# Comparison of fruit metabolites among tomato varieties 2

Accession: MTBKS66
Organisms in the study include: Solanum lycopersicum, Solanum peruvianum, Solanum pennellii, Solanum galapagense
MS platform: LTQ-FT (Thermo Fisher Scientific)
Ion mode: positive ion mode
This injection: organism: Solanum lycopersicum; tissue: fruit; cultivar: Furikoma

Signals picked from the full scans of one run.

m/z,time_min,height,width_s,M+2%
540.955,21.50,5.6e3,23,-
236.184,21.53,5.1e4,39,-
1102.701,21.53,2.9e4,147,-
524.770,21.53,1.9e4,19,-
517.126,21.56,1.1e4,7,-
609.239,21.56,7.1e3,41,-
609.311,21.59,5.5e3,24,-
475.218,21.62,2.7e4,9,-
142.098,21.65,5.6e4,13,-
1495.787,21.65,1.1e4,13,-
469.347,21.65,6.1e3,24,-
379.039,21.68,5.7e4,38,-
266.233,21.68,3.3e4,10,-
540.621,21.68,6.8e3,24,-
541.281,21.71,2.1e4,44,-
541.265,21.71,1.8e4,10,-
920.253,21.71,1.7e4,8,-
143.118,21.71,1.3e4,21,-
507.150,21.74,3.9e4,8,-
435.223,21.74,2.8e4,8,-
811.381,21.74,8.7e3,13,-
607.265,21.74,8.6e3,28,-
391.284,21.74,8.5e3,51,-
810.448,21.74,4.1e3,12,-
551.352,21.77,1.2e4,25,-
143.118,21.81,1.2e4,20,-
810.433,21.84,1.0e4,16,-
207.159,21.87,1.3e4,43,-
324.207,21.87,1.1e4,68,-
1124.683,21.87,1.1e4,49,-
376.026,21.87,5.9e3,9,-
142.098,21.90,5.5e4,15,-
609.291,21.90,3.0e4,132,-
781.312,21.90,1.5e4,7,-
576.390,21.93,5.2e4,7,-
516.773,21.93,4.6e4,7,-
1118.724,21.93,3.0e4,91,-
1120.730,21.93,7.2e3,37,-
303.090,21.96,4.4e4,9,-
475.218,21.96,2.8e4,11,-
610.212,21.96,9.3e3,132,-
377.042,21.99,5.8e4,35,-
610.274,21.99,2.7e4,127,-
611.288,21.99,2.6e4,215,-
291.096,21.99,1.9e4,12,-
198.185,21.99,1.5e4,30,-
612.207,21.99,7.8e3,31,-
308.001,22.02,1.3e4,58,-
1140.656,22.02,9.9e3,16,-
810.449,22.02,7.5e3,12,-
1092.527,22.05,3.7e4,7,-
546.774,22.05,2.9e4,7,-
239.212,22.05,1.6e4,35,-
236.184,22.14,5.0e4,16,-
381.036,22.14,1.8e4,50,-
143.118,22.14,1.1e4,21,-
195.088,22.14,1.1e4,26,-
540.604,22.14,1.1e4,18,-
267.236,22.14,6.8e3,16,-
379.039,22.17,5.5e4,21,-
619.211,22.22,3.5e4,9,-
1139.654,22.22,1.2e4,87,-
252.217,22.22,8.6e3,23,-
1101.663,22.22,7.4e3,28,-
740.463,22.25,5.6e4,7,-
536.761,22.25,2.6e4,7,-
457.149,22.25,2.5e4,7,-
821.923,22.25,1.5e4,7,-
505.135,22.28,2.0e4,7,-
379.044,22.28,5.6e3,25,-
821.291,22.31,3.3e4,7,-
380.028,22.31,1.9e4,12,-
818.916,22.31,1.3e4,28,-
382.030,22.31,1.3e4,24,-
810.936,22.31,1.2e4,49,-
517.135,22.34,4.3e4,9,-
765.335,22.37,2.4e4,13,-
540.939,22.37,6.7e3,16,-
970.448,22.40,5.9e4,7,-
776.559,22.40,4.8e4,11,-
435.130,22.40,4.2e4,9,-
198.185,22.40,1.9e4,11,-
818.414,22.40,1.5e4,50,-
971.163,22.40,9.8e3,9,-
956.989,22.40,6.8e3,11,-
785.967,22.43,5.8e4,7,-
785.767,22.43,5.8e4,7,-
981.962,22.43,5.4e4,7,-
785.365,22.43,4.2e4,7,-
786.168,22.43,3.9e4,7,-
269.809,22.43,1.5e4,7,-
143.118,22.43,1.5e4,40,-
765.538,22.46,4.8e4,11,-
956.913,22.46,2.3e4,9,-
1042.725,22.49,5.8e4,9,-
1042.475,22.49,5.3e4,7,-
928.922,22.49,4.2e4,9,-
742.537,22.49,3.9e4,7,-
833.984,22.49,3.8e4,7,-
394.321,22.49,7.5e3,21,-
249.204,22.49,5.5e3,13,-
489.141,22.52,5.4e4,7,-
743.337,22.52,4.0e4,7,-
845.784,22.55,2.4e4,9,-
382.029,22.55,1.4e4,13,-
199.030,22.55,1.3e4,42,-
379.039,22.58,5.9e4,43,-
820.571,22.58,1.6e4,7,-
540.604,22.58,1.2e4,9,-
808.565,22.61,5.1e4,8,-
809.166,22.61,3.9e4,8,-
266.233,22.61,3.1e4,64,-
808.365,22.61,2.4e4,8,-
517.127,22.61,1.7e4,10,-
309.998,22.61,1.2e4,41,-
1010.707,22.64,3.3e4,8,-
812.420,22.64,8.5e3,41,-
617.317,22.68,1.7e4,6,-
239.212,22.68,1.7e4,39,-
198.185,22.68,1.6e4,25,-
308.001,22.71,1.3e4,39,-
1123.680,22.71,1.3e4,37,-
1139.652,22.74,1.2e4,30,-
195.088,22.74,9.6e3,25,-
540.947,22.78,5.2e4,42,-
610.274,22.78,2.8e4,44,-
810.900,22.78,2.6e4,41,-
969.399,22.78,1.7e4,14,-
324.207,22.81,9.5e3,28,-
382.029,22.84,1.3e4,25,-
513.197,22.88,3.2e4,8,-
521.223,22.88,1.9e4,8,-
470.357,22.88,1.1e4,14,-
810.398,22.91,3.3e4,41,-
540.604,22.91,1.1e4,23,-
541.275,22.91,8.7e3,31,-
610.212,22.91,7.3e3,32,-
224.186,22.94,1.5e4,36,-
1124.681,22.94,1.1e4,21,-
1118.725,22.97,2.6e4,42,-
381.036,22.97,1.9e4,19,-
553.773,22.97,1.5e4,5,-
818.915,22.97,1.1e4,39,-
391.284,22.97,1.1e4,32,-
592.421,23.00,4.6e4,7,-
524.789,23.00,4.5e4,8,-
266.233,23.00,3.7e4,26,-
469.354,23.00,2.1e4,42,-
474.234,23.03,2.7e4,7,-
1106.540,23.03,2.4e4,7,-
378.043,23.03,1.0e4,10,-
379.039,23.08,5.7e4,25,-
541.282,23.08,2.5e4,29,-
249.206,23.11,2.7e4,19,-
198.185,23.11,1.5e4,17,-
224.186,23.11,1.4e4,7,-
1120.733,23.11,8.0e3,10,-
1133.510,23.14,4.2e4,7,-
236.185,23.20,4.9e4,10,-
539.609,23.22,2.9e4,22,-
1457.760,23.25,3.7e4,7,-
359.747,23.25,3.3e4,14,-
1093.367,23.28,4.7e4,7,-
359.750,23.28,3.5e4,17,-
539.619,23.28,3.3e4,10,-
269.812,23.28,2.7e4,14,-
1094.186,23.28,2.7e4,19,-
609.300,23.31,1.8e4,43,-
435.132,23.34,5.1e4,8,-
886.210,23.37,4.2e4,5,-
1106.948,23.37,3.5e4,8,-
1108.191,23.40,4.6e4,8,-
1221.821,23.40,4.6e4,7,-
1222.070,23.40,4.5e4,7,-
379.040,23.45,4.2e4,6,-
1135.505,23.48,4.6e4,15,-
266.233,23.48,3.0e4,25,-
679.804,23.48,2.4e4,6,-
308.001,23.48,1.3e4,21,-
474.235,23.50,4.4e4,8,-
827.264,23.50,2.9e4,6,-
376.035,23.53,5.9e4,15,-
378.032,23.53,5.5e4,15,-
249.206,23.53,2.8e4,62,-
1094.242,23.53,2.3e4,10,-
380.028,23.53,1.9e4,32,-
811.439,23.53,6.7e3,8,-
1163.537,23.56,2.9e4,7,-
378.039,23.56,2.9e4,17,-
235.183,23.59,2.8e4,9,-
540.939,23.59,1.3e4,34,-
207.159,23.59,1.1e4,17,-
407.191,23.59,8.6e3,7,-
379.039,23.62,6.0e4,27,-
679.261,23.62,5.7e4,7,-
381.036,23.62,2.1e4,106,-
1093.453,23.62,9.0e3,20,-
610.212,23.62,7.5e3,21,-
236.184,23.65,4.7e4,9,-
693.263,23.65,2.0e4,7,-
382.029,23.65,1.2e4,60,-
195.088,23.65,7.2e3,12,-
703.318,23.68,3.4e4,7,-
394.322,23.68,9.5e3,16,-
541.265,23.71,1.3e4,14,-
1093.704,23.71,9.3e3,15,-
224.186,23.78,1.5e4,60,-
1118.685,23.78,6.9e3,25,-
266.233,23.82,3.6e4,40,-
378.039,23.82,2.9e4,7,-
841.349,23.82,1.3e4,13,-
199.029,23.82,9.2e3,21,-
810.900,23.85,3.1e4,42,-
545.944,23.85,1.1e4,21,-
207.159,23.89,1.1e4,23,-
308.000,23.89,1.0e4,13,-
677.269,23.92,2.0e4,8,-
198.185,23.92,1.4e4,43,-
236.114,23.92,6.3e3,17,-
811.437,23.92,5.4e3,36,-
457.207,23.96,3.5e4,10,-
376.042,23.96,3.2e4,68,-
540.604,23.99,1.2e4,51,-
1140.654,23.99,8.4e3,30,-
541.274,23.99,7.0e3,17,-
378.039,24.06,2.6e4,10,-
239.212,24.06,1.3e4,25,-
324.207,24.06,1.0e4,36,-
143.118,24.13,8.8e3,19,-
266.233,24.17,3.4e4,38,-
271.188,24.17,7.9e3,42,-
810.948,24.20,5.3e3,34,-
380.042,24.20,5.3e3,25,-
789.317,24.24,2.2e4,8,-
239.212,24.24,1.7e4,118,-
810.935,24.24,1.1e4,83,-
195.088,24.27,8.0e3,31,-
1101.662,24.27,6.4e3,42,-
1119.724,24.30,2.3e4,151,-
539.608,24.30,1.3e4,29,-
359.750,24.30,9.3e3,36,-
199.029,24.30,9.1e3,52,-
807.344,24.30,7.4e3,10,-
236.184,24.34,5.3e4,27,-
1003.380,24.34,1.1e4,15,-
1118.688,24.34,6.3e3,23,-
810.398,24.41,3.9e4,816,-
198.185,24.45,1.3e4,32,-
823.339,24.48,4.4e4,8,-
391.284,24.52,9.0e3,69,-
1120.728,24.52,7.5e3,68,-
810.448,24.52,7.1e3,64,-
539.626,24.55,1.0e4,15,-
382.028,24.55,9.5e3,13,-
810.874,24.55,9.3e3,36,-
215.848,24.55,8.3e3,17,-
541.614,24.62,7.8e3,12,-
142.098,24.66,5.9e4,11,-
224.186,24.66,1.7e4,21,-
143.118,24.66,1.1e4,37,-
469.347,24.66,7.2e3,43,-
217.040,24.66,6.3e3,10,-
380.042,24.66,5.9e3,21,-
1004.383,24.69,1.1e4,10,-
610.302,24.69,3.9e3,12,-
249.206,24.73,2.8e4,83,-
378.046,24.73,6.4e3,37,-
540.604,24.79,1.2e4,24,-
807.361,24.79,9.4e3,12,-
294.264,24.79,8.3e3,91,-
811.436,24.79,6.3e3,24,-
207.156,24.79,3.2e3,19,-
236.184,24.83,5.5e4,23,-
807.327,24.83,3.8e4,12,-
378.038,24.83,2.9e4,34,-
810.447,24.83,6.3e3,17,-
1118.687,24.86,5.8e3,17,-
224.186,24.89,3.5e4,8,-
198.185,24.89,1.8e4,18,-
810.373,24.92,1.2e4,145,-
379.039,24.95,4.9e4,11,-
703.316,24.99,1.9e4,9,-
546.277,24.99,9.5e3,17,-
224.181,24.99,3.1e3,13,-
245.115,25.02,1.3e4,13,-
143.118,25.02,1.2e4,7,-
224.187,25.02,1.2e4,11,-
142.098,25.05,4.5e4,7,-
517.134,25.05,4.0e4,9,-
252.217,25.05,3.5e4,13,-
419.191,25.05,1.8e4,7,-
459.222,25.05,1.7e4,7,-
229.141,25.05,1.6e4,13,-
238.201,25.05,1.2e4,15,-
380.041,25.05,7.0e3,17,-
541.281,25.08,2.2e4,108,-
811.369,25.08,6.0e3,21,-
1101.662,25.11,8.3e3,30,-
377.180,25.14,1.7e4,9,-
807.327,25.17,5.1e4,9,-
812.419,25.17,1.4e4,38,-
551.351,25.17,1.2e4,51,-
217.040,25.20,5.9e3,29,-
443.227,25.23,2.0e4,8,-
541.613,25.23,9.5e3,24,-
195.088,25.23,8.9e3,87,-
810.949,25.23,6.6e3,29,-
540.946,25.30,5.3e4,142,-
381.035,25.30,2.0e4,46,-
269.811,25.33,1.1e4,30,-
1119.687,25.37,5.7e3,16,-
378.038,25.40,3.2e4,71,-
377.042,25.43,4.9e4,12,-
224.186,25.43,2.3e4,8,-
818.913,25.43,1.7e4,59,-
391.284,25.43,9.3e3,35,-
143.118,25.46,1.1e4,12,-
810.873,25.50,1.1e4,26,-
811.435,25.50,7.2e3,46,-
1028.505,25.53,1.4e4,22,-
539.616,25.53,1.1e4,63,-
379.042,25.56,7.8e3,32,-
1118.686,25.56,5.8e3,42,-
207.159,25.60,1.7e4,42,-
215.847,25.60,8.0e3,14,-
235.185,25.60,6.2e3,14,-
237.187,25.60,4.6e3,16,-
525.262,25.63,1.0e4,10,-
610.301,25.63,4.9e3,25,-
266.232,25.66,3.3e4,65,-
143.118,25.66,1.2e4,16,-
811.378,25.66,5.2e3,27,-
236.184,25.70,5.0e4,12,-
224.186,25.70,2.3e4,35,-
359.745,25.70,9.0e3,10,-
142.098,25.77,5.1e4,8,-
359.751,25.77,1.0e4,30,-
249.206,25.80,2.7e4,49,-
523.253,25.84,5.5e4,8,-
540.603,25.84,1.5e4,22,-
541.258,25.84,1.5e4,10,-
470.357,25.84,9.3e3,51,-
893.344,25.87,2.8e4,12,-
1104.079,25.87,9.8e3,15,-
810.448,25.87,4.6e3,17,-
309.998,25.91,1.4e4,124,-
810.934,25.91,9.8e3,140,-
294.264,25.91,8.4e3,148,-
271.188,25.91,7.5e3,75,-
376.042,25.94,2.7e4,17,-
382.029,25.94,1.6e4,103,-
143.118,25.97,1.0e4,18,-
378.046,25.97,6.6e3,64,-
810.352,25.97,5.3e3,23,-
236.177,25.97,3.9e3,16,-
469.339,26.01,4.1e3,18,-
198.185,26.04,1.4e4,16,-
545.943,26.04,1.0e4,14,-
376.023,26.04,4.8e3,10,-
541.615,26.08,1.0e4,71,-
266.233,26.11,3.4e4,20,-
610.211,26.11,9.3e3,148,-
525.269,26.14,2.9e4,18,-
269.813,26.14,1.0e4,24,-
199.029,26.14,8.5e3,16,-
236.181,26.14,4.9e3,32,-
269.809,26.17,9.5e3,12,-
378.026,26.21,1.3e4,18,-
539.624,26.21,1.0e4,22,-
377.036,26.21,5.8e3,12,-
217.040,26.21,5.5e3,14,-
252.217,26.21,5.3e3,14,-
308.001,26.24,1.5e4,177,-
612.207,26.24,7.4e3,30,-
380.042,26.24,5.4e3,55,-
207.159,26.27,1.2e4,30,-
359.749,26.27,1.0e4,22,-
359.753,26.27,9.6e3,24,-
819.414,26.27,6.4e3,12,-
625.275,26.27,5.7e3,42,-
224.186,26.31,1.9e4,22,-
309.998,26.34,1.4e4,38,-
1495.776,26.34,9.6e3,38,-
811.374,26.34,6.6e3,30,-
381.035,26.38,2.2e4,104,-
810.446,26.38,5.8e3,32,-
523.253,26.41,5.8e4,10,-
541.256,26.41,5.8e4,8,-
558.291,26.41,5.0e4,8,-
379.034,26.41,7.6e3,22,-
1118.721,26.44,3.0e4,280,-
1118.687,26.44,7.8e3,44,-
610.302,26.44,5.2e3,10,-
142.098,26.48,4.6e4,8,-
382.029,26.48,1.2e4,66,-
198.185,26.51,1.1e4,22,-
1140.653,26.54,1.3e4,115,-
249.206,26.58,2.5e4,14,-
359.748,26.58,9.7e3,37,-
812.418,26.58,9.2e3,56,-
